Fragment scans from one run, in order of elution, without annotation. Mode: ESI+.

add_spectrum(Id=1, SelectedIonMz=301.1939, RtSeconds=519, MZ=np.array([258.2528,240.2403,257.2462,259.2541,276.2629,165.1402,275.2562,108.0940,124.1302,181.1902]), i=np.array([100.0,22.8,19.6,17.4,16.4,10.3,9.7,6.9,6.8,6.4]))

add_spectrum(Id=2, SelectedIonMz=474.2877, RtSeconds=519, MZ=np.array([471.3644,472.3603,290.1987,155.1005,427.8637,140.0642,245.1197,293.2444,447.1869,119.0891]), i=np.array([100.0,80.4,73.2,66.0,66.0,64.9,57.7,54.6,53.6,51.5]))

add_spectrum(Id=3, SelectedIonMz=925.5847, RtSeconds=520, MZ=np.array([922.0065,923.0091,301.2097,924.0067,921.6777,670.2448,201.1340,675.2163,177.0986,228.1704]), i=np.array([100.0,32.7,13.9,10.6,9.4,8.4,7.8,7.5,7.2,6.5]))

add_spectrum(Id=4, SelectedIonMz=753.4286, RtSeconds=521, MZ=np.array([710.3849,709.3789,711.3789,712.3845,679.4108,651.3686,680.4047,695.3737,373.1059,681.4117]), i=np.array([100.0,99.4,93.7,49.4,45.5,29.5,26.5,23.8,23.5,23.5]))

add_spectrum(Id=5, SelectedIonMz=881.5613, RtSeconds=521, MZ=np.array([878.5209,140.0643,401.2525,321.1112,679.3323,841.6795,184.0739,628.3503,358.7785,467.1866]), i=np.array([100.0,87.9,87.9,86.2,84.5,84.5,82.8,81.1,79.3,79.3]))

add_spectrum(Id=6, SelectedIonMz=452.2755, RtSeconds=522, MZ=np.array([449.2851,413.2738,313.2085,371.1621,374.2590,288.1411,449.3363,321.2507,449.7946,425.8374]), i=np.array([100.0,78.3,73.6,70.7,67.9,62.3,61.3,56.6,55.7,53.8]))

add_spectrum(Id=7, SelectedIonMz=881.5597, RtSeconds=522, MZ=np.array([878.5685,195.0637,553.2438,784.3404,879.4880,415.1938,877.6697,184.0684,369.2000,210.7553]), i=np.array([100.0,94.8,86.5,68.8,68.8,57.3,57.3,54.2,53.1,52.1]))

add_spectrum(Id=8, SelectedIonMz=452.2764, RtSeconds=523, MZ=np.array([414.2737,329.1939,189.2126,426.3386,298.1595,371.2120,327.2031,362.2067,449.8181,185.1338]), i=np.array([100.0,92.8,82.6,81.2,73.9,72.5,71.0,71.0,71.0,69.6]))

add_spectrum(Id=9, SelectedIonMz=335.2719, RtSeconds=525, MZ=np.array([294.2292,303.2399,313.2047,194.1362,257.2514,285.0551,313.3167,314.2651,229.1969,295.1961]), i=np.array([100.0,90.2,79.4,67.6,63.7,54.9,52.9,51.0,47.1,47.1]))

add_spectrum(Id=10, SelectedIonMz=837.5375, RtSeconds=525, MZ=np.array([739.3350,833.6168,722.3204,835.6308,129.0611,555.2187,731.5045,264.1171,300.9927,825.3959]), i=np.array([100.0,91.5,62.2,53.8,52.8,52.8,50.0,49.0,48.1,48.1]))

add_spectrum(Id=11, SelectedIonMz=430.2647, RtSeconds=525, MZ=np.array([226.9493,427.3606,335.2895,113.0855,428.3446,286.1111,427.2938,101.0091,391.2518,172.1232]), i=np.array([100.0,98.8,76.4,74.2,74.2,71.9,67.4,65.2,64.1,62.9]))

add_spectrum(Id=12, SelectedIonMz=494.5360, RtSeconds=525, MZ=np.array([444.3889,247.1307,335.3019,197.0253,205.0817,212.1558,289.6940,341.2900,356.2949,265.1402]), i=np.array([100.0,74.3,72.9,68.9,67.5,67.5,64.8,64.8,63.5,62.2]))

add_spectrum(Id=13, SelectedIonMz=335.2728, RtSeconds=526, MZ=np.array([313.2084,332.2122,296.2052,303.2320,262.1443,303.7416,295.1116,295.2047,294.2230,111.1214]), i=np.array([100.0,83.3,77.8,75.0,72.2,72.2,70.9,70.9,68.0,66.7]))

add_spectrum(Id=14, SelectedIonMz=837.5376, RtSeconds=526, MZ=np.array([739.3362,834.5861,275.2284,226.9563,292.2398,711.3907,497.3115,787.3234,401.2402,211.0496]), i=np.array([100.0,63.7,62.6,60.4,58.2,58.2,57.1,53.8,51.6,50.5]))

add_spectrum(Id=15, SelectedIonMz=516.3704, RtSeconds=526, MZ=np.array([234.1483,340.2835,364.7290,372.2549,95.0876,334.2856,514.6555,291.6821,388.3217,331.1853]), i=np.array([100.0,34.5,31.6,31.6,29.9,29.9,29.4,28.2,27.7,27.1]))

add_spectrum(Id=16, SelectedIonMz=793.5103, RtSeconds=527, MZ=np.array([567.4370,184.0815,516.4091,453.2212,313.2776,428.2466,504.1267,511.2118,149.0970,301.2187]), i=np.array([100.0,97.0,95.5,73.2,68.7,68.7,68.7,68.7,67.2,67.2]))

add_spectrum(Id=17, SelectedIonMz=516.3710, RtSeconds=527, MZ=np.array([234.1474,202.1197,506.8969,250.2724,374.3893,226.9516,388.0397,339.2639,212.7591,468.8011]), i=np.array([100.0,15.2,13.3,11.1,10.9,10.7,10.5,10.3,10.1,9.8]))

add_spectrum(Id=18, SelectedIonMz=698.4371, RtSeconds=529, MZ=np.array([522.4492,523.4501,696.4439,404.9572,537.3361,678.4053,522.6518,147.0775,371.1604,695.8138]), i=np.array([100.0,51.4,17.0,12.5,12.0,12.0,11.6,11.1,10.9,10.5]))

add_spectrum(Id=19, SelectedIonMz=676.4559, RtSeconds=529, MZ=np.array([500.4677,482.4598,501.4680,256.2653,238.2540,483.4614,464.4472,502.4724,244.2238,658.4901]), i=np.array([100.0,31.0,26.1,26.0,20.8,19.2,10.7,9.0,7.4,7.2]))

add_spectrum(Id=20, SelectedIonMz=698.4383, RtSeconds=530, MZ=np.array([522.4496,523.4518,695.4841,695.9756,524.4493,696.4741,564.4652,565.4610,238.2569,522.3401]), i=np.array([100.0,42.9,8.5,8.2,7.3,7.0,6.2,4.6,3.9,3.5]))

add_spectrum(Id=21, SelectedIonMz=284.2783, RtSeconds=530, MZ=np.array([247.2462,163.1535,135.1162,167.1427,97.1070,265.2509,139.1112,181.1611,213.1825,153.1278]), i=np.array([100.0,89.0,63.0,58.4,47.9,47.9,43.8,43.4,43.4,42.9]))

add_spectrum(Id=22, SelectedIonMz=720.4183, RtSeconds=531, MZ=np.array([702.4416,544.4948,545.5024,660.4475,146.0799,159.0036,308.1354,718.4667,522.4470,564.4600]), i=np.array([100.0,93.0,79.1,79.1,76.7,70.9,68.6,67.4,62.8,61.6]))

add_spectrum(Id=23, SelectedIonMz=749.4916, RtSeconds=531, MZ=np.array([709.3796,711.3772,710.3831,712.3839,693.3540,747.4847,709.4540,653.0290,747.8430,648.4395]), i=np.array([100.0,54.3,45.9,15.5,8.6,7.9,7.7,6.6,6.6,6.3]))

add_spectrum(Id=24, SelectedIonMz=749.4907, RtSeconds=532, MZ=np.array([709.3789,711.3806,710.3884,712.3810,467.3076,694.3618,745.5377,679.4138,296.1730,632.3535]), i=np.array([100.0,62.4,42.3,14.5,5.8,5.4,5.2,5.1,5.0,5.0]))

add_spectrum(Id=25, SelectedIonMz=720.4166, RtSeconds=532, MZ=np.array([702.4569,314.2017,660.4596,526.4807,220.1171,270.2809,559.8875,703.4536,717.3926,87.9566]), i=np.array([100.0,60.3,60.3,58.6,56.0,56.0,52.6,51.7,50.0,48.3]))

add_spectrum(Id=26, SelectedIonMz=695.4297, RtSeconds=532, MZ=np.array([522.4498,523.4495,519.4567,199.0204,505.4388,564.4639,482.4664,520.4189,386.2193,519.4240]), i=np.array([100.0,33.1,7.0,5.3,5.2,4.9,4.9,4.8,4.7,4.3]))

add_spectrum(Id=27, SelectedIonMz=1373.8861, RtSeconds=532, MZ=np.array([698.4814,699.4878,700.4851,699.5619,698.5917,502.4936,500.4511,579.4097,591.2593,793.4070]), i=np.array([100.0,43.5,11.5,5.5,5.2,4.9,4.2,4.0,4.0,3.9]))

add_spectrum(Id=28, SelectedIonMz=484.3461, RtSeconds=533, MZ=np.array([234.1471,235.1494,211.0732,376.1750,311.1297,218.1021,408.1515,475.2878,481.3554,404.9412]), i=np.array([100.0,22.5,12.3,12.1,11.9,11.7,11.2,11.2,10.8,10.6]))

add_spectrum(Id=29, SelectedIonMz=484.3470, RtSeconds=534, MZ=np.array([234.1468,235.1503,441.1329,131.8847,482.4696,375.7312,322.2682,473.2897,482.3909,113.9062]), i=np.array([100.0,20.5,18.7,12.5,12.2,9.6,9.4,9.4,9.2,9.1]))

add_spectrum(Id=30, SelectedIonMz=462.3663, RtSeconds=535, MZ=np.array([444.3837,445.3874,289.2570,149.0984,212.1662,156.1327,290.2581,306.2844,447.3941,288.2694]), i=np.array([100.0,35.2,13.9,10.3,8.4,8.2,7.8,7.5,7.4,7.3]))

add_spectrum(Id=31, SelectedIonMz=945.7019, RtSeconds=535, MZ=np.array([484.3776,485.3820,234.1452,226.9549,486.3930,301.2086,943.9818,655.2842,830.9697,355.1805]), i=np.array([100.0,32.2,18.3,14.0,12.9,12.3,11.8,8.5,8.5,8.3]))

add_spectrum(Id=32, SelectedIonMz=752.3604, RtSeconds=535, MZ=np.array([709.3826,711.3797,710.3817,750.5405,712.3846,749.5353,693.3508,654.3948,395.2400,711.5357]), i=np.array([100.0,81.1,70.8,29.1,28.5,27.3,19.9,12.9,10.6,9.0]))

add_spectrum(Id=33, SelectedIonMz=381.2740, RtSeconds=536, MZ=np.array([331.2177,367.2355,379.2868,295.1954,332.2185,303.2675,358.7292,366.7284,358.2260,313.2047]), i=np.array([100.0,98.5,87.4,80.2,68.7,68.0,66.5,66.2,65.1,56.1]))

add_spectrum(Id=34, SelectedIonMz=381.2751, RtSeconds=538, MZ=np.array([357.7318,95.0839,167.9996,379.2798,199.1515,340.7837,207.1190,366.7277,163.1236,193.0841]), i=np.array([100.0,65.2,65.2,64.1,63.1,59.8,55.4,53.3,52.2,52.2]))

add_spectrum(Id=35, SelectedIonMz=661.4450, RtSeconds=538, MZ=np.array([364.3533,658.4057,286.1081,139.1544,136.0611,293.1360,482.4477,650.4429,524.8514,185.8847]), i=np.array([100.0,95.1,93.4,91.7,83.3,83.3,83.3,83.3,80.0,78.4]))

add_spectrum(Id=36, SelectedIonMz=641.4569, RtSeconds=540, MZ=np.array([639.2803,565.2453,500.7411,233.1153,594.2676,332.3020,487.8256,513.1760,480.2652,175.0784]), i=np.array([100.0,57.0,49.5,46.7,46.7,44.8,44.8,43.9,43.0,42.1]))

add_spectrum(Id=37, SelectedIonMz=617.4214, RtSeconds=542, MZ=np.array([443.4482,425.4429,408.4206,223.1748,170.0070,183.1110,142.9361,424.9873,264.9361,360.2542]), i=np.array([100.0,53.8,49.2,40.2,38.7,37.9,37.1,36.4,34.9,34.9]))

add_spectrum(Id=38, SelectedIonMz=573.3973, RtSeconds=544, MZ=np.array([456.7246,553.7029,170.9713,409.3386,518.8915,570.8826,354.2397,321.2188,227.9515,339.1802]), i=np.array([100.0,93.4,85.2,77.0,77.0,75.4,73.8,72.1,70.5,70.5]))

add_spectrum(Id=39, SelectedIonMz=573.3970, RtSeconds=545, MZ=np.array([507.1485,347.6552,570.8899,138.1350,431.8587,463.1908,306.2134,536.7917,244.0992,373.2277]), i=np.array([100.0,81.1,78.3,73.9,73.9,73.9,66.6,66.6,65.2,63.8]))

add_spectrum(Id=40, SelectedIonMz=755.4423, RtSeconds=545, MZ=np.array([711.3854,712.3818,710.3860,753.4769,301.0899,714.3838,541.2968,469.2605,709.3846,380.3116]), i=np.array([100.0,63.2,23.4,20.1,19.9,19.7,18.1,13.9,13.7,13.6]))

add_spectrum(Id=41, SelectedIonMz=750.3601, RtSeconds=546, MZ=np.array([709.3804,711.3799,710.3805,712.3828,713.3867,693.3632,555.3121,631.4500,583.3824,443.3488]), i=np.array([100.0,57.3,44.9,24.6,9.9,5.0,4.5,4.5,4.2,4.0]))

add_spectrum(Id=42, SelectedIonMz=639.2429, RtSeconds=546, MZ=np.array([503.2397,537.2471,579.2571,552.2726,507.2706,422.2435,508.2735,535.2619,493.2530,565.2464]), i=np.array([100.0,91.5,87.9,68.8,67.4,58.2,58.2,56.7,55.3,54.6]))

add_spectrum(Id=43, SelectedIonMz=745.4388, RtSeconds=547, MZ=np.array([709.3858,710.3967,252.8735,529.8923,284.2122,288.9221,657.4196,230.0684,248.1736,349.0664]), i=np.array([100.0,11.8,10.3,10.1,9.5,9.5,9.5,9.3,9.3,9.3]))

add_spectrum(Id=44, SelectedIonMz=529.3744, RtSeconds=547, MZ=np.array([519.2080,495.3382,191.0565,527.2836,188.1080,185.0984,249.0743,289.1319,354.0256,526.2908]), i=np.array([100.0,90.9,81.8,74.2,72.7,69.7,68.2,68.2,66.6,65.1]))

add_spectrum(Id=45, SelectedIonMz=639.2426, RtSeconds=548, MZ=np.array([552.2737,465.2235,561.2462,507.2785,579.2521,621.2600,535.2721,637.2932,508.2845,551.2706]), i=np.array([100.0,55.9,55.6,52.1,51.2,46.1,40.2,39.6,38.7,34.8]))

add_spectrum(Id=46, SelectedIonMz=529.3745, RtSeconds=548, MZ=np.array([187.0421,469.1113,354.6924,375.7036,229.0401,495.3668,367.1808,239.2199,255.1891,373.7503]), i=np.array([100.0,93.9,75.7,75.7,71.2,69.7,66.6,65.1,65.1,65.1]))

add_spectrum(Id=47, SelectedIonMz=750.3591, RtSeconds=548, MZ=np.array([709.3789,711.3793,710.3824,712.3801,653.3823,655.3544,694.3442,735.4681,695.3534,567.2239]), i=np.array([100.0,76.4,61.9,30.1,10.6,6.0,6.0,5.7,5.6,5.2]))

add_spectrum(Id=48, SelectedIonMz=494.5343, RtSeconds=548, MZ=np.array([459.2963,411.2446,288.9255,235.1251,138.0553,144.0804,377.3062,205.9860,377.6503,428.1479]), i=np.array([100.0,88.7,87.1,85.5,77.4,75.8,74.2,72.6,72.6,72.6]))

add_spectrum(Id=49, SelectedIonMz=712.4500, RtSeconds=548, MZ=np.array([536.4647,537.4712,538.4751,338.2686,578.4730,402.2617,162.9429,533.9406,710.4802,561.1023]), i=np.array([100.0,32.9,11.1,9.5,7.3,6.7,6.4,5.9,5.9,5.8]))

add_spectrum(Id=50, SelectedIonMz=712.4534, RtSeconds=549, MZ=np.array([536.4653,537.4643,709.4942,538.4719,578.4763,296.2542,496.4649,710.4826,579.4836,539.4722]), i=np.array([100.0,47.6,8.8,7.3,6.4,5.6,5.2,4.3,4.0,4.0]))

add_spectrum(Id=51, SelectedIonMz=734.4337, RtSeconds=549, MZ=np.array([732.4446,716.4614,722.0045,226.9515,243.1452,731.9651,135.0806,231.1473,452.2172,151.0794]), i=np.array([100.0,61.7,55.0,52.5,51.7,50.0,49.2,48.3,46.7,45.8]))

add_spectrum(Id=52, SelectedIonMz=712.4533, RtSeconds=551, MZ=np.array([536.4657,537.4698,538.4685,709.9959,578.4717,322.2045,496.4682,579.4844,710.4918,478.4793]), i=np.array([100.0,39.7,8.3,4.9,4.7,3.7,3.5,3.2,2.4,2.3]))

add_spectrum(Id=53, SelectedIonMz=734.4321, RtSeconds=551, MZ=np.array([469.2787,664.9263,507.3092,717.4710,349.2411,260.1569,229.1486,715.4810,157.9966,343.1866]), i=np.array([100.0,66.4,63.4,60.4,59.4,58.4,54.5,53.5,50.5,50.5]))

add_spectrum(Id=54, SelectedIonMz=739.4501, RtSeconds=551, MZ=np.array([737.4805,735.4783,511.2878,130.0623,557.3889,678.3525,695.6920,285.2474,512.3067,347.2505]), i=np.array([100.0,73.4,55.2,42.0,39.2,37.1,36.4,35.7,35.0,34.3]))

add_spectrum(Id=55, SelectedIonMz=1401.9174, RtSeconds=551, MZ=np.array([712.4949,713.4949,714.5006,514.4797,515.4794,690.5234,701.7471,1347.7167,315.0875,712.6541]), i=np.array([100.0,61.6,22.5,10.0,7.7,6.7,6.7,5.7,5.6,5.2]))

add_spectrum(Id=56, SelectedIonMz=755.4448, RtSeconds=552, MZ=np.array([301.0921,469.2781,541.2993,711.3795,349.2353,181.0484,185.0421,712.3805,373.1115,471.2225]), i=np.array([100.0,90.3,76.9,46.3,45.0,41.9,41.7,39.6,38.4,37.4]))

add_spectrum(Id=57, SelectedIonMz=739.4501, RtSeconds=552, MZ=np.array([469.2805,735.4859,737.4847,470.2837,511.2917,514.4756,471.2830,235.2077,285.2539,124.9989]), i=np.array([100.0,86.3,76.0,74.0,55.5,45.9,45.2,40.4,37.0,36.3]))

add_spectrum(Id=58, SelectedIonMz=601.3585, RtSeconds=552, MZ=np.array([285.2443,439.3432,373.1868,286.2478,583.3857,440.3452,229.1440,374.1898,584.3843,109.1000]), i=np.array([100.0,59.4,46.6,43.0,31.0,20.8,16.1,13.0,12.1,11.4]))

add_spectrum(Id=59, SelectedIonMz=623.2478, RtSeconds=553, MZ=np.array([545.2542,573.2507,605.2721,546.2529,574.2558,535.2603,513.2319,503.2381,536.2861,226.9577]), i=np.array([100.0,100.0,76.7,68.5,45.6,37.1,35.9,31.9,31.5,28.5]))

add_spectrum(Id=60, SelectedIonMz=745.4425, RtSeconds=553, MZ=np.array([709.3780,741.5162,743.5229,693.3481,226.9583,710.3879,742.5168,567.0917,569.4584,730.4792]), i=np.array([100.0,22.5,19.8,14.0,12.0,10.7,10.7,10.5,10.0,10.0]))

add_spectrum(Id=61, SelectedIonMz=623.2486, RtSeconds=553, MZ=np.array([545.2563,605.2762,546.2573,573.2490,574.2523,547.2554,517.2606,564.2715,485.2315,486.2088]), i=np.array([100.0,45.0,36.0,34.9,25.1,20.4,15.6,11.8,11.6,11.6]))

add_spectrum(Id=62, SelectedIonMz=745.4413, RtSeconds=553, MZ=np.array([709.3809,743.5090,742.5123,200.9502,385.2352,710.4055,566.4821,567.4759,741.5064,569.4545]), i=np.array([100.0,21.2,20.4,18.4,16.7,14.1,10.0,10.0,10.0,9.9]))

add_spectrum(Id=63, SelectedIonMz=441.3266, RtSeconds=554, MZ=np.array([371.1562,124.9990,411.2613,243.9593,289.1728,211.0616,439.3399,383.1823,245.9279,306.8964]), i=np.array([100.0,75.6,75.6,71.6,70.3,63.5,60.8,56.7,55.4,55.4]))

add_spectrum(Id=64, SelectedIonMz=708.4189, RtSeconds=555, MZ=np.array([536.4660,537.4760,706.8071,149.0521,195.0690,303.2392,424.3351,430.9282,522.1826,512.4324]), i=np.array([100.0,13.8,13.2,12.1,11.5,10.5,10.1,10.1,10.1,9.9]))

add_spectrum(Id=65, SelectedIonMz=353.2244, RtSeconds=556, MZ=np.array([331.3080,351.2794,288.2014,296.1758,313.2984,137.0583,219.0135,305.2485,271.2081,110.9305]), i=np.array([100.0,89.6,56.3,55.2,52.9,51.7,51.7,50.5,44.8,42.5]))

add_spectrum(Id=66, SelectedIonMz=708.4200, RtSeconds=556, MZ=np.array([536.4638,705.4857,537.4638,705.9804,666.4969,705.5345,704.5179,239.2472,185.1522,318.2887]), i=np.array([100.0,42.8,39.9,27.7,24.8,24.5,21.2,20.9,17.6,17.3]))

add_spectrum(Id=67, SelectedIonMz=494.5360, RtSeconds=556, MZ=np.array([492.3628,405.2402,492.5422,399.2171,491.7756,206.1171,326.3350,301.1143,156.9848,166.0030]), i=np.array([100.0,95.1,93.4,91.9,91.9,86.9,86.9,85.3,75.4,75.4]))

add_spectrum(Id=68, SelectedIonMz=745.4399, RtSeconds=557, MZ=np.array([709.3752,708.4673,285.2438,708.9586,742.5121,559.3019,710.3829,131.0878,439.3618,309.2443]), i=np.array([100.0,12.1,10.3,10.0,7.8,7.4,7.4,7.1,6.8,6.7]))

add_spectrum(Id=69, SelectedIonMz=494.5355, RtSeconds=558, MZ=np.array([492.5522,288.9309,242.1312,223.0822,461.2727,342.1797,486.3009,492.5972,408.8060,419.3435]), i=np.array([100.0,96.8,55.3,51.0,51.0,47.9,47.9,47.9,46.8,46.8]))

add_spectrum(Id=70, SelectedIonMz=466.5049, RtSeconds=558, MZ=np.array([464.4524,182.0538,323.7732,204.1134,415.8053,221.0832,262.9342,463.3353,463.2668,413.9891]), i=np.array([100.0,64.7,60.2,56.8,53.4,51.1,51.1,47.7,46.6,45.4]))

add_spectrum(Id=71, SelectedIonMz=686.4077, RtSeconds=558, MZ=np.array([496.4695,514.4857,497.4737,478.4588,515.4985,256.2657,683.9686,226.2562,238.2586,270.2770]), i=np.array([100.0,86.3,31.8,21.1,16.6,14.8,13.6,13.2,13.0,12.9]))

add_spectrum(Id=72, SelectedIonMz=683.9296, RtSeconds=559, MZ=np.array([166.0932,680.3813,308.2645,681.4947,381.0774,346.7984,158.9588,636.5690,639.2684,681.2935]), i=np.array([100.0,93.6,90.4,90.4,82.3,77.4,75.8,75.8,75.8,75.8]))

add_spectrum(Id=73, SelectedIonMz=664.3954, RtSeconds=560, MZ=np.array([662.4585,661.9482,661.4678,265.1855,565.2775,260.0959,342.0446,357.1518,483.8249,654.4479]), i=np.array([100.0,98.1,78.7,57.4,53.7,50.9,50.9,48.1,47.2,47.2]))

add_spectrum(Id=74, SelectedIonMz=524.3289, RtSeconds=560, MZ=np.array([522.5969,377.7200,173.1534,219.0905,314.2402,269.6997,466.5329,187.1156,270.3211,311.2591]), i=np.array([100.0,10.2,9.2,8.5,8.4,7.7,7.7,7.5,7.3,7.3]))

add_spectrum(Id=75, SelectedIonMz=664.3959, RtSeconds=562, MZ=np.array([661.9590,661.4810,662.4564,313.2775,661.3738,661.4357,336.7533,471.2642,312.1652,416.2801]), i=np.array([100.0,40.2,37.0,18.0,13.9,13.9,13.5,13.0,12.3,12.3]))

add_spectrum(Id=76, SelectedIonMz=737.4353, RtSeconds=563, MZ=np.array([509.2773,469.2783,734.4879,735.4828,735.4951,226.9508,407.2580,558.5137,519.2342,158.9685]), i=np.array([100.0,61.9,56.7,32.0,29.4,29.0,29.0,28.6,28.1,26.4]))

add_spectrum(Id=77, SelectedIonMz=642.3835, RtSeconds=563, MZ=np.array([639.2823,639.9437,640.4424,221.1452,133.0869,561.2630,293.2134,501.2302,640.2871,144.0802]), i=np.array([100.0,90.5,77.9,63.1,61.0,58.9,56.8,55.8,55.8,53.7]))

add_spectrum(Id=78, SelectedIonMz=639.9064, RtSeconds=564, MZ=np.array([279.0648,444.3248,593.1918,143.9369,504.2781,509.3455,637.4042,623.4148,144.0754,320.1733]), i=np.array([100.0,96.7,96.7,91.8,90.2,88.5,82.0,78.7,77.0,77.0]))

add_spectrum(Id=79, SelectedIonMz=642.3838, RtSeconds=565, MZ=np.array([639.9473,640.4415,625.2138,631.4264,552.2674,243.1203,144.0813,385.3703,585.8024,622.7083]), i=np.array([100.0,55.2,28.6,27.9,26.6,25.2,23.8,23.4,21.4,21.4]))

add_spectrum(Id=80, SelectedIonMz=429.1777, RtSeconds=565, MZ=np.array([218.1044,219.1088,226.9548,427.3034,172.1125,158.9687,334.1074,328.6837,355.0597,165.1044]), i=np.array([100.0,27.4,16.6,14.8,11.5,9.9,8.9,8.4,8.4,8.3]))

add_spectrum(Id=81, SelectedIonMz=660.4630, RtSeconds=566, MZ=np.array([484.4754,256.2639,485.4739,466.4601,238.2524,467.4676,228.2324,486.4768,239.2554,229.2317]), i=np.array([100.0,47.5,40.7,33.0,23.0,20.2,15.1,10.9,10.6,9.3]))

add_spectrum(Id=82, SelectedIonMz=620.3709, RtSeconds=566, MZ=np.array([617.9252,617.4048,617.4532,618.4333,485.2552,549.7610,613.3467,584.3585,599.4605,393.7215]), i=np.array([100.0,69.9,67.2,61.7,43.9,43.2,39.1,37.0,37.0,33.6]))

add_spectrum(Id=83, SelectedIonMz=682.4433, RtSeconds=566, MZ=np.array([506.4537,507.4554,508.4743,400.9774,277.1783,650.4116,664.4395,325.1287,409.1969,679.9189]), i=np.array([100.0,37.1,14.4,11.9,10.2,9.8,9.8,9.7,9.3,9.1]))

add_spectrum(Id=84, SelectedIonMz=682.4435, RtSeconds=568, MZ=np.array([506.4544,507.4588,226.9784,149.1116,151.0402,283.0388,662.3885,680.5569,199.0247,508.4566]), i=np.array([100.0,32.1,13.3,12.9,10.6,9.7,9.5,9.5,9.1,9.1]))

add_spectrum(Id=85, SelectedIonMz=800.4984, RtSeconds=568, MZ=np.array([624.5198,625.5217,574.3283,626.5289,516.3184,737.4780,606.4974,786.4917,226.9514,398.2797]), i=np.array([100.0,36.3,28.2,18.9,17.6,16.8,14.8,14.8,14.5,13.7]))

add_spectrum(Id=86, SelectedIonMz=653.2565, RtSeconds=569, MZ=np.array([620.4109,566.2881,620.9110,503.2433,549.2842,422.2419,550.2906,450.2832,504.2454,593.2755]), i=np.array([100.0,73.1,61.0,48.6,48.2,44.2,39.5,33.6,30.7,30.7]))

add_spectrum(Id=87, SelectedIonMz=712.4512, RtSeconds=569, MZ=np.array([536.4609,535.4402,710.4044,537.4799,614.3245,643.9310,115.1157,401.2047,430.2220,694.4276]), i=np.array([100.0,63.2,41.6,37.8,30.1,26.3,24.9,24.9,24.9,24.9]))

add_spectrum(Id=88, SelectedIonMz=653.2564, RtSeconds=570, MZ=np.array([566.2858,593.2714,567.2990,620.9246,620.3997,549.2902,503.2404,635.2821,465.2288,575.2637]), i=np.array([100.0,83.8,76.4,73.3,70.2,69.6,67.0,65.4,56.0,53.9]))

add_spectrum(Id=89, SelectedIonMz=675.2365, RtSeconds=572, MZ=np.array([565.2737,573.2534,642.4260,615.2536,587.2679,500.4617,588.2563,585.2463,589.2733,643.3340]), i=np.array([100.0,97.2,88.4,81.2,76.8,58.7,55.8,49.3,42.8,42.8]))

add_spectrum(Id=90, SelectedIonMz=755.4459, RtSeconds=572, MZ=np.array([711.3776,712.3824,710.3820,653.3901,713.3795,301.0823,226.9522,753.4824,469.2681,470.2795]), i=np.array([100.0,69.6,38.0,28.3,23.8,13.4,12.3,12.1,10.4,9.8]))

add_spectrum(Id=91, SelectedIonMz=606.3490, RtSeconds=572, MZ=np.array([576.3845,576.8875,584.3675,604.4173,577.3916,424.2031,603.9319,226.9525,220.9352,589.7341]), i=np.array([100.0,28.4,21.8,18.2,13.1,9.4,8.4,8.1,7.9,7.9]))

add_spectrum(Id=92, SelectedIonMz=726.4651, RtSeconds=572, MZ=np.array([550.4757,551.4773,709.5705,352.3344,412.8438,631.7411,724.4333,229.1391,583.1362,724.6127]), i=np.array([100.0,65.4,53.6,44.9,42.5,39.4,39.4,37.8,37.8,37.8]))

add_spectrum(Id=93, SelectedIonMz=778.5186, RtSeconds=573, MZ=np.array([602.5334,282.2804,603.5414,264.2700,584.5224,300.2901,586.5360,585.5293,283.2806,680.4144]), i=np.array([100.0,38.5,38.5,31.6,31.4,29.5,24.5,24.3,22.2,20.1]))

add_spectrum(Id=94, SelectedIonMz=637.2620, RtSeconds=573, MZ=np.array([559.2682,619.2867,560.2776,561.2782,549.2897,587.2629,473.2354,620.2971,588.2642,459.2139]), i=np.array([100.0,49.7,34.3,29.9,28.4,28.0,21.4,19.8,18.2,17.3]))

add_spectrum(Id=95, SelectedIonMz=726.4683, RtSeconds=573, MZ=np.array([550.4806,551.4861,576.8870,592.4882,660.4389,199.1007,251.2273,269.2228,395.2869,549.3178]), i=np.array([100.0,52.8,21.4,20.4,20.4,18.4,17.4,17.1,16.4,16.4]))

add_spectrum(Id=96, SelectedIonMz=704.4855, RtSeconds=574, MZ=np.array([528.4939,510.4917,270.2777,529.5037,511.4948,258.2460,430.9221,252.2723,687.5157,226.9511]), i=np.array([100.0,93.5,51.4,34.0,24.9,24.7,24.3,21.3,19.8,16.6]))

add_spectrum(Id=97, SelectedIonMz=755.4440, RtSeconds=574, MZ=np.array([711.3790,712.3794,710.3856,653.3878,713.3868,580.4941,655.3887,695.3531,712.4938,654.3960]), i=np.array([100.0,55.3,42.3,28.9,18.5,11.3,9.7,9.6,8.8,8.3]))

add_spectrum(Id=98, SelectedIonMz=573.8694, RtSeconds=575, MZ=np.array([571.3972,214.1576,572.2211,364.2158,408.7097,305.2419,405.0805,566.1056,570.8889,396.7362]), i=np.array([100.0,52.1,50.4,45.5,45.5,44.7,44.7,44.7,43.1,41.5]))

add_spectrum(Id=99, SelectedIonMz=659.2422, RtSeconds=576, MZ=np.array([485.4736,256.2639,599.2556,484.4735,627.2632,642.4835,472.0644,641.5067,657.3480,238.2686]), i=np.array([100.0,91.2,91.2,89.2,81.3,74.5,61.7,61.7,59.8,57.9]))

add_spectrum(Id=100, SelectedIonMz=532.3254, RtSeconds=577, MZ=np.array([530.4178,226.9490,521.8657,439.2606,529.8732,406.2038,232.1322,276.1576,521.3680,124.0795]), i=np.array([100.0,77.6,56.8,50.4,48.0,44.8,44.0,44.0,44.0,43.2]))

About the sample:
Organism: Cyanobacteria
MS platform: maXis
Preparation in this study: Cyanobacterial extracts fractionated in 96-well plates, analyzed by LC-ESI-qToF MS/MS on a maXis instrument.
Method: LC-ESI-qToF MS/MS, maXis
Project: Cyanobacteria
